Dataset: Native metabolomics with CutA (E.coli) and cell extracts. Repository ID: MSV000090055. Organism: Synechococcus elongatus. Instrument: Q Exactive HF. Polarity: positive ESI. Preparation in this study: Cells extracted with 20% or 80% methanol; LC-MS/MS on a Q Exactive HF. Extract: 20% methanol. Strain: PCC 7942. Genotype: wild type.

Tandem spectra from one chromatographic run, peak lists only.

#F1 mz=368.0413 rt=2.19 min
m/e,norm. int.
295.0124,999
280.9966,354
309.9997,349
255.9890,270
313.0215,101
337.0225,92
297.9993,83
296.0198,73
307.9844,66
294.9743,48
291.9885,42
253.9744,37
318.0285,35
276.9970,28
251.9940,28
278.0070,26
278.9804,25
236.9706,24

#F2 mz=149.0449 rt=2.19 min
m/e,norm. int.
91.0579,999
93.0375,590
149.0447,517
73.0474,497
121.0286,398
75.0267,303
65.0391,146

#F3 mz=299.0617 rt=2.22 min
m/e,norm. int.
299.0612,999
285.0292,320
283.0293,227
91.0579,160
268.9961,111
73.0472,59
153.1198,58
131.9587,58
242.9556,52
205.9557,51
115.9010,47

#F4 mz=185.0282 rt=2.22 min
m/e,norm. int.
157.0152,999
165.0406,232
148.0098,171
70.9584,75
157.1050,45
166.0216,31
72.9374,31
57.0340,30
166.0485,30
63.9896,29
55.0546,27
111.9695,26

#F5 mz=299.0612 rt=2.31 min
m/e,norm. int.
299.0620,999
285.0285,348
120.0809,238
283.0309,206
121.0844,186
122.0877,151
91.0578,117
266.9995,59
191.1380,51
110.1387,49

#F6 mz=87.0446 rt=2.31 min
m/e,norm. int.
69.0705,999
87.0446,647
56.9655,182
59.0499,128
70.0658,90
53.0030,87
55.0549,60
84.0157,31
67.0548,30
69.0341,27

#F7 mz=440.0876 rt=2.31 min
m/e,norm. int.
258.0449,999
304.0505,855
276.0555,623
128.9870,219
350.0553,153
215.0389,150
248.0240,116
230.0503,111
225.0657,101
337.0227,98
165.9715,97
55.9350,93
290.0340,88
184.9993,79
294.0281,76
225.0870,70
221.0139,66
157.0059,65
110.8961,64
114.9904,62
320.1047,62
70.0659,57
137.8458,52

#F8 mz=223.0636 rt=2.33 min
m/e,norm. int.
211.0091,999
71.3652,973
67.5086,960
111.8172,947
93.0548,837
104.4811,809
65.0399,777
82.2640,760

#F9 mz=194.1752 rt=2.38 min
m/e,norm. int.
149.0594,999
135.0437,930
188.9245,920
149.0117,817
166.9849,806
167.0554,654
150.9899,389
165.9875,370
58.0657,353
93.9565,287

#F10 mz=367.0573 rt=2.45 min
m/e,norm. int.
294.0280,999
309.0158,546
280.0127,526
255.0061,474
297.0141,172
295.0328,99
251.0096,98
303.3336,70
291.0064,69
206.8696,58

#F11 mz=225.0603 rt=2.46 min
m/e,norm. int.
166.0673,999
167.0697,945
168.0724,856
209.0293,674
211.0098,430
217.1935,359
165.0659,323

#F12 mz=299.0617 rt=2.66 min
m/e,norm. int.
299.0614,999
285.0282,257
283.0311,191
70.0658,114
91.0578,88
268.9966,86
61.0405,47
172.9016,47
97.1022,46
